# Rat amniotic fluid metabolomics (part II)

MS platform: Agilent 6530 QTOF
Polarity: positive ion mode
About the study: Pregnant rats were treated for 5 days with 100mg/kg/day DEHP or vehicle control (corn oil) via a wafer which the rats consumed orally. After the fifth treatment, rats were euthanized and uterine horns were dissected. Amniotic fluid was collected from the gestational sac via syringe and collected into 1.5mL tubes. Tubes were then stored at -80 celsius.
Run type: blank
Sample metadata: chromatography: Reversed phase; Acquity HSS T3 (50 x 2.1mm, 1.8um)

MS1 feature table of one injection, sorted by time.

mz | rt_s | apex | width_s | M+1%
310.203 | 692 | 7.0e3 | 6 | -
590.542 | 693 | 4.2e3 | 6 | -
590.294 | 693 | 4.2e3 | 4 | 88
333.145 | 694 | 1.2e4 | 6 | 22
568.536 | 694 | 3.8e3 | 6 | 95
568.788 | 695 | 4.5e3 | 6 | 45
635.171 | 697 | 5.1e3 | 7 | -
634.888 | 697 | 4.9e3 | 6 | -
741.034 | 697 | 4.0e3 | 6 | -
740.536 | 698 | 5.0e3 | 6 | 135
740.702 | 698 | 6.4e3 | 6 | 51
635.031 | 698 | 5.9e3 | 7 | -
635.315 | 698 | 4.1e3 | 3 | -
191.086 | 701 | 3.7e3 | 5 | -
340.179 | 701 | 1.0e4 | 4 | 30
657.367 | 701 | 6.3e3 | 4 | 32
245.070 | 703 | 3.9e3 | 5 | -
689.950 | 704 | 4.5e3 | 6 | -
690.149 | 704 | 4.2e3 | 8 | -
581.496 | 705 | 4.5e3 | 6 | -
577.702 | 705 | 1.4e4 | 5 | -
584.691 | 705 | 7.1e3 | 5 | -
584.891 | 705 | 6.4e3 | 6 | -
585.092 | 705 | 4.6e3 | 6 | 24
730.613 | 705 | 4.5e3 | 5 | 61
577.501 | 706 | 2.7e4 | 6 | -
720.876 | 706 | 2.7e4 | 6 | 42
481.252 | 706 | 4.3e3 | 5 | -
487.407 | 706 | 4.1e3 | 6 | 58
730.861 | 706 | 4.1e3 | 6 | 23
581.696 | 706 | 4.1e3 | 5 | -
487.576 | 706 | 3.8e3 | 5 | 17
584.491 | 706 | 5.3e3 | 6 | 21
481.083 | 706 | 3.6e3 | 7 | 70
211.098 | 709 | 1.0e4 | 5 | 15
310.202 | 710 | 2.6e4 | 5 | 21
539.270 | 712 | 1.9e4 | 5 | 61
547.252 | 712 | 1.6e4 | 4 | 57
370.495 | 712 | 5.1e3 | 5 | 65
366.172 | 712 | 3.8e3 | 5 | 54
643.321 | 720 | 9.9e3 | 5 | 112
333.146 | 721 | 8.9e3 | 6 | 28
698.786 | 723 | 6.6e3 | 6 | 65
717.759 | 723 | 3.7e3 | 5 | 80
699.286 | 724 | 4.3e3 | 4 | 52
167.081 | 724 | 3.9e3 | 3 | -
296.073 | 725 | 1.6e4 | 5 | 18
322.181 | 726 | 1.2e4 | 5 | 26
728.359 | 727 | 6.5e3 | 5 | 107
308.165 | 728 | 8.0e3 | 5 | 27
362.192 | 728 | 5.7e3 | 4 | 40
694.741 | 728 | 4.9e3 | 5 | 17
572.460 | 729 | 2.6e4 | 6 | 80
858.441 | 729 | 1.6e4 | 6 | 12
858.189 | 729 | 1.4e4 | 7 | 83
857.941 | 729 | 7.3e3 | 6 | -
858.940 | 729 | 7.1e3 | 6 | -
694.341 | 729 | 6.1e3 | 7 | 28
694.540 | 729 | 5.9e3 | 6 | 26
578.950 | 729 | 4.7e3 | 6 | 53
578.783 | 729 | 4.3e3 | 6 | 85
686.551 | 729 | 2.3e4 | 7 | 51
687.351 | 729 | 2.2e4 | 6 | -
572.293 | 729 | 1.4e4 | 6 | 28
572.959 | 729 | 1.2e4 | 6 | -
301.120 | 730 | 6.8e3 | 7 | 21
355.128 | 730 | 6.0e3 | 8 | -
823.011 | 732 | 5.7e3 | 6 | 19
823.215 | 732 | 5.5e3 | 6 | 16
823.414 | 732 | 5.5e3 | 6 | -
686.346 | 732 | 3.9e3 | 7 | -
230.080 | 734 | 4.1e3 | 5 | -
208.098 | 734 | 8.6e3 | 5 | -
312.218 | 734 | 4.3e3 | 7 | 28
347.162 | 736 | 4.2e3 | 6 | -
737.373 | 736 | 3.7e3 | 5 | -
632.725 | 737 | 1.0e4 | 7 | -
632.924 | 737 | 7.7e3 | 6 | -
632.524 | 737 | 1.0e4 | 6 | 9
632.324 | 737 | 6.4e3 | 5 | 30
790.655 | 737 | 4.9e3 | 5 | -
633.124 | 737 | 4.3e3 | 6 | -
632.722 | 738 | 1.2e4 | 5 | -
790.405 | 738 | 4.5e3 | 6 | 67
585.271 | 738 | 2.0e4 | 7 | 41
714.686 | 739 | 5.2e3 | 6 | 70
857.621 | 739 | 5.1e3 | 6 | -
857.422 | 739 | 6.2e3 | 7 | -
857.224 | 739 | 4.8e3 | 6 | -
857.829 | 739 | 3.7e3 | 7 | -
714.517 | 740 | 4.1e3 | 6 | 116
362.118 | 742 | 2.3e4 | 5 | 21
384.100 | 742 | 5.4e3 | 5 | 23
763.570 | 748 | 3.9e3 | 5 | 72
763.968 | 749 | 8.0e3 | 6 | -
764.368 | 749 | 4.9e3 | 6 | -
764.168 | 749 | 6.7e3 | 5 | -
763.766 | 750 | 7.1e3 | 7 | -
332.244 | 752 | 6.3e3 | 5 | 23
521.765 | 752 | 4.6e3 | 4 | 65
